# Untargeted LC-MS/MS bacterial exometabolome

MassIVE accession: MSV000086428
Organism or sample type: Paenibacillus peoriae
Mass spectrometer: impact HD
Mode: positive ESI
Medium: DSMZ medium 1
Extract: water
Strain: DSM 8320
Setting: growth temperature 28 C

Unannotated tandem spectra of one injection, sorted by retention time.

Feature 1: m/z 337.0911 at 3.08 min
mz	70.0138	83.9969	84.0336	96.0359	102.0118	104.0089	110.0297	110.0544	111.0327	120.0409	122.0582	129.0646	130.0492	139.0857	147.0785	155.0597	161.0738	167.0857	168.0824	182.0819	184.0796	203.0955	215.9608	217.1085	226.1062	226.1329	231.0995	240.1109	244.1434	245.1474	248.1294	249.1141	266.1406	296.1448	313.1731
Relative intensity	26.66	6.40	16.61	3.50	4.99	3.78	100.00	3.25	6.16	17.37	3.55	20.20	16.27	5.79	25.10	7.62	3.03	3.99	6.56	3.78	6.34	3.72	3.18	10.99	3.76	5.26	4.79	4.58	31.91	4.32	8.08	6.11	10.26	3.42	5.55

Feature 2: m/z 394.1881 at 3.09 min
mz	70.0131	72.0299	83.9972	84.0347	86.0141	86.0498	87.9920	110.0312	120.0413	129.0640	130.0259	136.0371	148.9887	149.0238	149.9932	157.0733	166.0529	169.0953	183.1185	185.0683	186.0678	189.0716	197.0990	200.1004	201.0979	218.0511	231.1022	235.0856	241.0551	244.1472	256.9938	261.0993	292.9677	310.1621	373.1461	382.1230
Relative intensity	13.10	6.76	8.98	19.27	4.86	9.14	7.60	29.30	100.00	18.80	8.18	10.98	22.18	10.30	11.77	5.23	7.13	5.12	7.76	6.23	6.65	5.07	4.43	6.12	19.69	5.28	5.81	17.53	4.64	4.96	6.71	5.39	11.46	4.54	4.43	5.02

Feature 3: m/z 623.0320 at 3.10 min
mz	289.9264	329.9438	331.9406	351.9477	353.9459	393.9600	413.9697	415.9646	455.9817	457.9759	475.9891	477.9850	478.9873	540.0036	541.0071	558.0150	623.0324
Relative intensity	3.78	3.41	6.24	6.38	3.47	13.28	8.19	8.50	13.90	3.72	13.74	24.79	4.04	71.82	7.91	27.91	100.00

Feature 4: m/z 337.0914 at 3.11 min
mz	70.0141	83.9969	84.0329	92.9992	102.0127	104.0112	110.0295	111.0322	120.0412	129.0642	130.0490	139.0874	147.0782	155.0605	161.0713	168.0833	182.0844	184.0792	217.1083	226.1324	231.1024	240.1102	244.1442	245.1505	248.1304	249.1165	266.1424	313.1723
Relative intensity	22.84	4.92	20.31	5.27	3.20	3.46	100.00	5.34	14.99	21.56	13.62	5.29	23.78	9.10	3.34	3.48	3.92	4.44	12.66	5.83	6.10	6.33	35.38	4.59	6.33	4.82	10.58	6.43

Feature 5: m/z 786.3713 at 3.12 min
mz	86.0504	129.0646	169.0643	173.0607	183.1189	189.0595	197.1022	199.0808	213.0623	214.0652	215.1156	217.1112	227.0782	229.1317	230.1336	244.1070	245.0973	247.0880	284.1062	285.1104	298.1228	300.1754	301.1768	344.1695	345.1749	372.1495	427.2469	487.1784	488.1843	491.2383	512.2682	514.2700	558.2175	559.2205	588.3029	784.3655
Relative intensity	6.14	6.22	4.80	4.15	4.15	5.65	8.92	6.12	54.30	4.31	3.49	5.01	8.87	100.00	19.71	4.31	4.46	5.04	32.42	5.22	5.78	5.51	3.34	39.26	7.98	4.70	3.34	24.78	11.74	3.78	16.15	3.31	7.32	4.57	11.42	4.04

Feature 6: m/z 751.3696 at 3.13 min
mz	70.0132	120.0408	136.0392	166.0548	169.1030	181.0671	197.1011	198.1023	209.0656	229.0925	233.1055	234.1115	261.1034	262.1070	263.1191	264.1233	293.0939	326.1564	327.1592	342.1699	360.1802	361.1844	374.1586	390.1574	392.1716	393.1747	461.2351	462.2346	471.2187	489.2296	490.2326	491.2376	586.2841	588.3030	589.3065	751.3706
Relative intensity	8.38	4.99	26.00	23.34	22.71	7.78	27.73	4.09	11.15	4.64	38.67	6.40	52.64	8.99	90.43	12.78	3.37	62.79	12.84	7.07	34.86	7.09	12.08	3.61	14.62	4.02	19.96	6.60	3.23	100.00	31.81	5.96	3.55	13.28	5.14	81.88

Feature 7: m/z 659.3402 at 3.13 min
mz	70.0141	120.0403	136.0390	141.0671	159.0417	169.0663	170.0694	199.0815	217.0550	217.1099	227.0786	228.0833	229.0965	229.1327	244.1104	245.1037	247.1055	263.1181	298.1407	316.1513	326.1578	344.1686	345.1727	360.1781	374.1611	392.1687	413.2102	491.2442	542.2544	659.3419
Relative intensity	6.96	11.96	4.81	20.54	3.38	37.04	3.50	15.30	3.08	8.70	36.84	6.23	11.45	6.20	5.99	8.76	5.16	3.70	4.80	12.24	6.93	100.00	15.42	3.20	3.86	3.02	5.15	11.90	3.02	28.88

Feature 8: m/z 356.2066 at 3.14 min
mz	83.9968	86.0495	87.0529	110.0294	120.0410	129.0282	129.0639	130.0274	132.0651	146.0613	169.1041	192.0733	193.0729	197.1019	198.1038	199.1135	245.1686	292.9695
Relative intensity	31.18	98.68	3.73	9.56	6.01	47.22	4.74	4.33	34.33	5.30	7.82	3.67	3.93	100.00	7.15	4.60	3.31	5.34

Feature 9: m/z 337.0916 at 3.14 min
mz	70.0138	83.0115	83.9970	84.0331	92.9975	110.0299	111.0323	120.0402	122.0583	129.0646	130.0475	130.0686	139.0871	147.0782	155.0587	168.0809	175.0738	184.0795	217.1088	226.1050	226.1315	231.1001	240.1095	244.1442	245.1487	248.1294	249.1131	266.1421	313.1719	337.0916
Relative intensity	18.23	5.35	5.64	26.56	3.42	100.00	7.67	14.77	3.30	20.83	15.42	3.46	6.64	23.38	8.13	3.62	3.04	3.56	16.27	5.77	5.53	5.04	5.86	34.20	3.74	4.97	4.64	10.52	4.97	3.43

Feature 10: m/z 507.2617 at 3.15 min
mz	70.0140	84.0341	86.0109	86.0498	102.0107	110.0296	120.0413	121.0423	129.0641	136.0387	147.0776	148.0251	155.0625	197.1027	198.1067	201.0990	211.0816	212.0834	215.1176	217.1070	226.1348	227.0794	229.0938	229.1319	231.0977	233.1402	243.1085	244.1431	263.1170	266.1397	268.1124	277.1020	371.6763	372.1832	505.2660	507.2613
Relative intensity	14.76	15.41	12.07	37.28	7.83	35.55	100.00	8.98	34.91	16.05	14.06	13.10	8.54	23.05	8.47	11.30	16.43	10.46	18.87	20.15	16.17	8.09	9.11	33.81	20.47	8.80	16.37	44.41	11.30	16.49	8.22	11.94	13.22	8.92	11.61	34.47

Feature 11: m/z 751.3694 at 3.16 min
mz	70.0132	86.0500	120.0419	136.0398	166.0550	169.1035	181.0708	197.1016	198.1052	209.0670	227.0822	229.1313	233.1055	234.1092	261.1034	262.1072	263.1198	264.1228	326.1574	327.1599	342.1674	360.1802	361.1845	374.1616	392.1713	393.1793	461.2336	462.2364	489.2293	490.2350	491.2356	586.2857	588.2951	589.3119	751.3712
Relative intensity	14.99	3.44	5.88	19.06	31.32	18.01	5.02	29.88	3.58	19.98	3.39	5.73	28.81	6.70	55.91	9.27	87.55	18.96	53.52	11.73	8.51	35.08	7.29	11.07	19.71	3.91	21.62	7.23	100.00	29.08	3.84	4.13	16.14	4.59	91.70

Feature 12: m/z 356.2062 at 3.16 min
mz	70.0128	83.9973	84.0345	86.0492	87.0533	104.9908	110.0289	112.0704	115.0465	116.0309	120.0434	121.0459	129.0274	129.0647	130.0253	132.0649	136.0393	146.0598	162.0594	163.0452	197.1016	198.1048	211.0950	251.1278	271.1796	292.9687
Relative intensity	6.89	33.28	6.89	100.00	3.17	3.43	15.20	4.70	4.67	3.68	5.03	3.72	25.63	7.73	8.39	17.29	5.87	3.79	4.41	3.03	76.32	7.58	4.27	3.79	3.32	10.06

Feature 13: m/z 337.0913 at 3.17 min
mz	70.0136	83.0125	83.9969	84.0333	102.0108	104.0091	110.0293	110.0541	111.0327	120.0418	129.0648	130.0488	139.0864	147.0782	155.0599	161.0717	168.0810	181.1060	203.0933	217.1083	226.1040	226.1294	231.1009	240.1094	244.1441	245.1476	248.1294	249.1147	266.1420	313.1703	337.0902
Relative intensity	23.35	5.68	3.27	17.42	4.66	3.31	100.00	3.66	6.74	14.55	19.93	12.74	6.35	24.65	6.70	3.24	3.15	3.67	3.69	11.24	3.41	4.11	4.46	6.27	34.28	6.46	6.55	6.48	9.41	4.70	4.24

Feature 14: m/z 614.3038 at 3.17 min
mz	70.0141	83.9961	86.0493	102.0114	110.0292	120.0399	129.0650	130.0115	132.0641	136.0395	147.0426	155.0472	156.0499	183.1210	195.0497	197.1016	198.1024	215.1154	225.0998	226.0970	229.0984	229.1293	231.0756	241.0599	243.1127	244.1086	245.1065	259.0731	261.1242	326.1563	327.1622	337.0912	354.1522	355.1571	372.1672	483.2093
Relative intensity	7.17	6.87	15.14	46.14	7.89	13.50	13.09	6.52	27.00	10.41	10.45	5.87	5.61	8.28	8.43	100.00	8.24	5.72	42.26	5.99	5.99	9.65	20.48	40.16	74.51	34.28	5.99	42.53	15.91	10.38	5.19	6.98	39.43	9.16	12.74	9.92

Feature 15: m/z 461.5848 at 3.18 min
mz	70.0138	83.9970	86.0497	102.0106	110.0290	115.0452	118.0470	120.0406	129.0640	138.0333	167.0488	183.0821	183.1179	188.0423	198.0980	205.0733	211.1203	226.0926	229.0958	229.1296	231.0981	235.0950	253.1478	266.1082	310.1241	330.1779	338.1180	355.1473	372.1758	400.1678	442.2628	447.2496	447.7614	456.2596	456.7605	459.2026
Relative intensity	11.53	21.22	23.12	22.91	100.00	13.37	22.00	34.08	21.14	10.53	20.37	23.47	9.97	21.07	11.04	18.53	12.87	22.20	29.35	8.98	17.61	19.31	10.61	15.06	16.61	12.38	15.84	19.87	11.04	9.97	9.62	10.11	9.05	35.16	15.14	9.90

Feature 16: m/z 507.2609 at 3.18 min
mz	70.0132	86.0484	110.0293	120.0415	121.0456	129.0655	130.0126	130.0505	136.0408	141.0657	147.0785	148.0261	169.0639	197.1015	199.0857	201.0940	211.0845	212.0874	226.1348	229.1335	231.0973	243.1120	244.1135	244.1445	245.1486	261.1043	266.1403	274.1311	277.0965	295.1100	312.1411	395.1987	401.2107	415.1714	488.2841	507.2609
Relative intensity	13.96	20.02	29.03	100.00	8.70	24.50	7.59	11.02	9.98	8.64	14.45	10.78	10.10	9.74	8.02	8.94	25.22	9.06	15.55	18.19	7.47	12.19	6.98	56.45	16.22	8.64	12.00	7.84	10.66	8.14	7.41	12.37	6.98	7.35	9.19	40.28

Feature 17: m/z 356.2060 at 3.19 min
mz	83.9971	84.0322	86.0493	87.0538	98.9322	104.9893	110.0285	120.0410	124.0448	129.0294	129.0641	130.0310	132.0644	141.0302	146.0602	152.0769	163.0457	178.1056	197.1010	198.1047	245.1633	259.0136	292.9688
Relative intensity	23.11	4.27	100.00	5.26	5.35	9.01	5.50	7.69	3.03	15.44	7.36	5.89	30.37	14.48	3.79	7.03	3.34	3.00	84.03	9.77	3.19	3.03	4.63

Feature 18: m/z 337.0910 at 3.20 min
mz	70.0135	83.9969	84.0332	92.9983	102.0113	104.0094	110.0296	111.0328	120.0409	123.0162	129.0648	130.0483	139.0868	147.0783	155.0596	167.0881	168.0833	182.0819	184.0781	217.1105	226.1054	226.1348	231.1024	240.1123	244.1437	248.1289	249.1140	266.1407	274.1363	313.1723
Relative intensity	18.96	4.36	19.09	4.07	3.02	5.04	100.00	6.61	14.23	3.57	19.78	15.50	3.74	22.69	5.47	3.68	3.83	4.20	3.96	11.04	4.43	5.61	3.48	5.26	31.10	4.90	3.43	7.76	3.13	6.22

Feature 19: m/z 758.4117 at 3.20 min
mz	70.0148	120.0397	171.0820	197.1011	199.0806	217.1088	227.0781	229.0936	244.1075	245.1064	247.1088	268.1468	326.1585	344.1689	345.1725	346.1743	387.2321	415.2263	471.2164	491.2482	588.3029	589.3051	758.4093
Relative intensity	3.61	3.20	7.18	3.35	6.82	18.32	28.39	4.91	5.67	11.41	4.37	15.10	3.64	100.00	14.89	3.94	4.28	5.98	4.48	5.40	37.08	11.40	7.15

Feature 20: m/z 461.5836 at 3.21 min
mz	70.0138	83.9961	86.0492	101.0275	102.0118	110.0300	111.0335	115.0472	118.0467	120.0422	129.0648	130.0113	136.0378	156.0423	183.0817	183.1216	186.0597	188.0394	211.1195	226.0934	229.0962	231.0994	235.0953	247.1022	299.1493	306.0893	330.1777	338.1269	349.1932	365.2167	391.2113	399.7148	433.7455	442.2598	456.2565	456.7573
Relative intensity	21.74	25.42	8.71	10.02	16.44	100.00	8.97	8.25	21.35	30.83	11.40	8.78	10.02	9.23	13.43	12.31	9.63	12.90	12.12	25.46	20.10	14.21	29.20	8.58	8.78	8.12	12.51	11.59	9.04	8.32	8.25	14.40	12.31	20.36	24.43	12.71

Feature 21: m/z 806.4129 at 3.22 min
mz	70.0141	120.0412	169.0649	217.1093	219.1244	229.1315	245.0921	246.0950	247.1228	288.1519	296.1443	316.1482	318.1654	349.1771	392.1736	415.2261	489.2288	490.2330	534.3048	560.2676	561.2740	562.2996	806.4127
Relative intensity	3.60	14.05	9.11	15.32	11.30	5.48	100.00	12.73	15.12	3.75	3.73	7.70	8.45	3.04	9.06	4.48	32.13	9.18	4.33	13.12	5.79	7.09	10.15

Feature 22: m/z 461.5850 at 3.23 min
mz	70.0139	72.0295	83.9966	102.0126	110.0291	111.0333	115.0470	118.0444	120.0409	129.0626	183.0851	183.1219	185.1349	197.1015	201.0947	209.0654	226.0939	229.0946	231.1021	235.0967	244.1400	299.1606	305.0918	310.1238	330.1819	373.7308	399.7129	433.2563	436.2438	439.2371	442.2570	447.7426	456.2595	456.7587	457.2644	458.2826
Relative intensity	17.97	20.95	24.77	12.70	100.00	12.38	19.12	29.88	11.39	19.35	28.30	10.78	9.25	11.47	9.63	10.32	19.80	34.72	16.82	23.47	9.94	12.16	9.17	15.14	9.41	11.39	12.84	11.85	9.56	9.94	13.61	11.47	30.59	14.60	9.56	14.60

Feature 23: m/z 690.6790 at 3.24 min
mz	104.0103	110.0294	120.0406	136.0379	195.0853	201.0948	212.1127	216.0703	226.0941	229.1310	235.0929	269.0867	278.1316	296.1446	302.1317	314.1252	323.1558	331.1492	332.1496	360.1767	380.1587	380.6618	395.2206	397.1517	428.2062	429.2128	461.2871	471.2335	485.2375	485.7374	633.3210	645.2859	673.3325	682.3505	682.8552	683.3503
Relative intensity	9.02	9.68	35.67	13.32	16.55	8.90	11.47	8.96	18.93	34.59	13.62	17.57	9.32	19.84	9.02	10.33	31.67	50.20	17.92	10.57	11.89	13.56	14.45	16.66	100.00	28.12	9.44	12.24	12.96	11.17	11.77	11.05	16.55	16.37	15.59	11.05

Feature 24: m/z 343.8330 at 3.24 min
mz	70.0136	84.0323	86.0492	104.9918	110.0296	111.0325	115.0444	120.0407	129.0636	130.0482	141.0650	147.0781	155.0544	163.0444	169.0665	175.0728	178.1048	183.0879	184.0527	188.0423	214.1027	217.1091	223.1314	226.1031	226.1301	229.1302	232.1055	240.1049	244.1446	248.1296	251.1275	266.1359	274.1335	299.1423	313.1680	341.1668
Relative intensity	20.81	19.18	7.38	22.72	100.00	8.24	6.01	15.98	11.20	9.20	6.19	14.94	5.24	17.63	5.24	5.55	10.52	6.92	6.65	8.61	8.42	6.70	26.90	5.65	6.10	20.00	5.28	12.25	26.73	6.51	21.53	8.61	9.56	5.60	5.74	6.97

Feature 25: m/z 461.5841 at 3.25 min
mz	70.0147	83.9957	86.0492	101.0263	102.0122	110.0304	111.0339	115.0466	118.0463	120.0412	129.0627	136.0435	147.0768	158.0602	166.0566	183.0825	197.1005	198.0928	226.0933	229.0946	231.1010	235.0969	295.1652	310.1260	323.1302	330.1766	340.2269	373.7305	391.1972	399.7259	442.2603	447.2564	447.7549	456.2606	456.7618	458.2792
Relative intensity	20.59	22.85	27.71	7.05	9.20	100.00	11.29	13.22	25.44	20.37	14.54	6.61	6.00	7.71	6.99	39.87	9.53	6.00	14.65	18.12	10.35	28.20	9.31	15.37	8.42	12.01	6.45	7.05	9.58	8.92	16.52	6.50	6.00	10.19	18.33	17.74

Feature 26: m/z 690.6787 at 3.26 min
mz	86.0485	101.0262	120.0409	129.0625	183.1207	195.0832	216.0706	217.0558	226.0925	229.1299	230.1380	245.1057	251.1323	263.1212	269.0867	278.1294	295.1638	323.1581	331.1484	360.1846	380.1565	395.2271	397.1513	411.1790	428.2039	429.2138	439.2858	461.2812	485.2340	533.7675	534.2667	633.3168	668.3491	673.3463	682.3567	682.8531
Relative intensity	9.56	9.28	28.00	14.03	11.07	11.13	9.51	19.95	16.75	36.52	9.74	8.75	24.87	13.68	20.00	16.00	10.14	28.12	39.53	10.14	13.92	9.74	10.03	9.45	100.00	31.13	12.87	8.98	12.93	14.72	9.80	15.59	8.98	19.89	16.70	18.09

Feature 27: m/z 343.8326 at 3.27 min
mz	70.0139	83.9965	84.0335	86.0492	95.0161	104.9900	110.0297	112.0434	112.0707	120.0420	129.0642	130.0503	138.0293	141.0653	147.0806	155.0587	163.0451	178.1048	181.0708	183.1180	185.0762	195.0872	214.1023	217.1090	223.1319	229.1334	231.0930	235.0916	240.1035	244.1439	251.1299	252.1337	268.1047	274.1338	288.1331	341.1706
Relative intensity	30.20	7.06	6.57	9.43	7.20	17.47	100.00	6.74	5.81	20.73	21.90	7.51	4.87	4.92	11.80	8.04	26.76	29.22	4.87	6.30	5.09	6.66	5.63	12.51	45.85	12.15	10.14	6.93	6.97	22.17	36.82	5.50	6.43	5.63	5.63	10.14

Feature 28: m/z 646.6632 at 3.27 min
mz	70.0134	83.9956	101.0277	102.0109	120.0409	149.0244	183.1204	195.0863	212.1145	217.0551	226.0965	229.1317	235.0929	266.1041	295.1605	313.1412	314.1169	323.1639	331.1495	332.1486	337.0912	363.1677	367.2178	395.2149	419.7081	420.2121	428.2071	429.2118	526.2650	558.2828	558.7919	607.8216	608.3306	616.8281	617.3331	628.2985
Relative intensity	19.12	12.90	12.59	13.23	56.10	12.90	14.14	16.91	17.65	14.05	20.42	26.64	12.42	27.12	12.66	13.96	16.50	20.75	51.56	15.60	54.39	34.47	13.23	12.74	23.21	21.90	100.00	24.34	14.22	15.77	16.50	18.54	12.42	15.60	35.62	24.67

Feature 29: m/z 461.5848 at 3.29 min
mz	70.0131	83.9976	84.0333	86.0486	101.0263	102.0116	110.0292	115.0436	118.0462	120.0408	129.0652	183.0849	183.1219	184.0911	198.0989	226.0930	227.1167	229.0961	230.0963	231.0995	235.0961	244.1173	247.1110	266.1054	315.6879	330.1784	338.1219	355.1536	365.2124	400.2124	442.2634	447.7519	456.2554	456.7598	458.2795	459.2901
Relative intensity	25.22	13.99	10.91	14.70	6.86	13.07	100.00	14.86	16.80	17.93	17.99	21.72	8.54	7.24	10.64	14.75	6.05	8.59	6.16	10.91	26.64	6.37	7.78	8.11	6.10	10.05	13.72	6.65	6.05	10.86	16.75	7.83	22.31	6.97	9.24	7.24

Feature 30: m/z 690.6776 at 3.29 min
mz	70.0120	104.0105	110.0303	115.0463	120.0402	195.0860	212.1164	217.0580	223.1306	226.0952	229.1319	230.1376	251.1279	278.1328	296.1486	314.1184	323.1544	331.1498	341.1684	367.2197	377.2083	380.1638	395.2148	397.1550	428.2073	429.2066	439.2871	461.2777	485.2402	485.7391	533.7610	534.2221	623.8099	673.3398	682.3531	682.8539
Relative intensity	15.59	10.84	15.23	10.41	23.90	9.99	20.23	12.88	11.26	21.37	80.37	12.10	23.47	17.94	10.53	11.02	15.83	48.83	12.28	9.88	11.44	16.32	17.27	14.03	100.00	20.17	14.21	19.57	14.15	11.80	9.69	9.81	14.58	15.71	13.96	11.32

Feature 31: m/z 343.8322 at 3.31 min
mz	70.0137	83.0134	83.9972	84.0331	86.0500	104.9917	110.0299	111.0324	112.0708	120.0431	121.0431	129.0655	130.0487	138.0310	147.0785	161.0731	163.0434	178.1037	183.1205	211.1172	214.1020	217.1125	223.1314	224.1344	229.1306	230.1398	234.1003	240.1101	244.1447	251.1285	252.1358	266.1420	267.1009	330.1819	341.1723
Relative intensity	24.55	3.09	3.96	6.87	7.81	12.63	100.00	6.27	3.11	11.20	3.19	7.73	3.98	3.85	5.61	4.34	11.87	11.20	8.39	4.87	3.45	4.97	47.14	12.73	23.05	3.39	4.24	6.05	11.48	51.95	7.76	7.30	3.04	7.93	3.93

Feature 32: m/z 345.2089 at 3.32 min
mz	70.0143	83.9975	84.0338	86.0496	104.9905	110.0294	111.0300	116.0306	120.0414	129.0639	138.0294	147.0776	155.0718	163.0440	178.1040	183.1215	184.0824	206.1034	211.1180	217.1066	223.1317	224.1312	229.1328	240.1024	244.1435	251.1293	252.1348	288.1371	330.1808	331.1735	341.1711
Relative intensity	35.23	5.42	6.53	7.92	5.73	100.00	8.42	3.38	8.48	9.05	7.67	6.93	4.10	8.78	27.98	8.75	3.46	8.53	4.20	5.82	79.30	6.43	27.49	4.28	8.88	64.50	6.63	3.17	9.36	4.07	4.26

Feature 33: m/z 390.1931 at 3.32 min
mz	82.0159	83.9963	86.0500	103.0112	110.0291	120.0409	121.0465	129.0642	131.0116	132.0660	136.0398	148.9903	149.9939	165.0657	166.0547	186.0620	197.1024	203.0916	217.1070	231.0914	232.0917
Relative intensity	3.64	16.43	21.77	4.00	16.78	100.00	7.28	9.54	3.15	6.29	7.24	26.00	3.15	3.08	7.67	17.74	5.67	3.64	3.48	31.47	4.95

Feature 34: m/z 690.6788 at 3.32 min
mz	110.0289	120.0413	195.0905	211.1223	212.1155	216.0726	217.0560	223.1316	226.0933	229.1332	230.1351	251.1297	263.1184	269.0894	278.1361	291.1164	296.1456	314.1204	323.1564	331.1470	332.1523	380.1626	380.6646	397.1516	428.2071	429.2068	439.2841	440.2872	461.2831	485.2360	485.7333	533.7653	623.8107	631.2751	682.3575	682.8452
Relative intensity	10.04	26.20	11.72	16.21	13.82	9.84	10.09	39.45	14.48	100.00	14.93	67.68	9.02	25.07	18.81	11.21	16.31	8.92	17.64	44.14	9.53	18.91	18.70	15.95	95.65	23.55	42.04	17.22	24.32	21.11	9.33	10.14	15.75	10.75	21.72	15.09

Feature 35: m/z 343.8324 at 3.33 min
mz	70.0140	83.0130	84.0337	86.0479	104.9909	110.0302	111.0331	115.0456	120.0412	129.0634	132.0664	136.0421	138.0298	163.0432	178.1046	179.1092	183.1194	206.1049	214.1048	217.1066	223.1318	224.1359	229.1321	230.1367	231.0965	240.1063	244.1436	251.1291	252.1325	266.1391	330.1792	331.1703
Relative intensity	25.68	6.00	10.52	10.73	9.30	100.00	5.28	3.49	6.52	8.69	4.27	3.12	10.27	8.91	26.98	3.42	10.36	7.97	4.18	6.18	86.87	11.00	41.33	3.26	3.22	4.89	16.36	70.80	8.39	3.67	7.72	3.40

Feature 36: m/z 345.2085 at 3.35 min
mz	70.0140	84.0332	86.0484	104.9913	110.0296	111.0341	116.0291	120.0426	129.0632	130.0471	138.0287	146.0599	163.0438	164.0479	166.0297	178.1042	183.1200	184.0800	206.1049	211.1203	217.1073	223.1316	224.1329	229.1330	230.1322	231.0990	234.1021	240.1091	244.1440	245.1438	251.1297	252.1328	266.1415	288.1307	330.1803	341.1678
Relative intensity	30.42	8.46	4.54	11.68	100.00	7.81	3.20	4.22	11.93	6.44	8.22	3.37	16.72	4.32	3.77	15.50	5.97	4.07	6.32	6.39	3.74	71.68	9.34	20.02	4.02	3.07	5.09	5.12	16.08	3.72	65.53	5.69	5.42	4.77	5.57	6.94

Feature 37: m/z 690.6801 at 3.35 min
mz	70.0128	110.0297	120.0418	195.0851	212.1130	223.1309	226.0947	229.1316	251.1286	263.1205	269.0894	275.1565	278.1325	296.1432	303.1523	323.1586	331.1453	363.1711	380.1634	395.2214	397.1558	428.2075	429.2098	432.2092	439.2838	461.2782	462.2845	485.2397	526.2631	633.8136	673.3433	673.8498	674.3462	682.3600	682.8597	683.3604
Relative intensity	10.48	15.36	39.72	11.76	13.09	23.18	27.61	74.90	29.27	8.61	17.86	17.08	8.47	13.83	10.97	23.57	32.28	10.78	13.98	15.50	12.99	100.00	19.19	9.80	21.95	29.13	9.80	15.36	9.74	8.32	15.36	8.07	9.94	10.97	10.19	8.56

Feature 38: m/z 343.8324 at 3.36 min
mz	70.0135	84.0333	86.0492	95.0149	104.9911	107.0191	110.0301	111.0330	112.0446	120.0396	122.0320	129.0631	136.0392	141.0663	147.0786	163.0422	178.1055	183.1212	186.1057	197.0747	206.1013	211.1183	223.1319	224.1331	229.1319	234.1059	244.1444	245.1452	251.1282	252.1340	266.1412	288.1351	296.1427	304.1487	323.1428	341.1736
Relative intensity	25.46	14.87	7.23	4.97	11.46	5.09	100.00	10.64	5.75	13.60	4.35	10.06	5.01	5.42	10.76	17.91	22.67	7.39	4.35	5.22	6.32	4.43	66.89	8.05	24.11	6.12	20.00	6.94	49.80	10.31	13.88	7.23	4.48	4.64	5.83	11.42

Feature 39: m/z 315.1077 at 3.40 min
mz	81.0206	98.9306	104.9907	105.9936	110.0314	116.9446	129.0633	134.9593	149.0258	150.0262	151.0355	152.9738	156.0436	157.0743	176.9573	194.9718	212.9855	231.1025	235.0909	292.9686
Relative intensity	5.66	13.94	47.46	3.88	8.32	8.66	3.38	6.76	100.00	8.62	5.55	4.10	5.24	3.12	4.25	24.12	14.93	3.69	3.04	3.04

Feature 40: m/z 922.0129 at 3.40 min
mz	72.0305	86.0502	102.0131	129.0646	156.0404	199.0804	214.0689	227.0777	229.1338	230.1361	263.1200	284.1040	328.2082	341.1707	374.1903	428.2072	489.2547	565.9497	658.6239	749.2753	752.3964	784.1272	920.3958	922.0160
Relative intensity	2.18	3.88	2.08	3.31	3.05	2.08	1.91	2.02	10.38	4.02	1.94	2.10	1.97	3.45	2.72	2.21	1.91	1.83	2.05	1.81	2.10	1.91	1.94	100.00
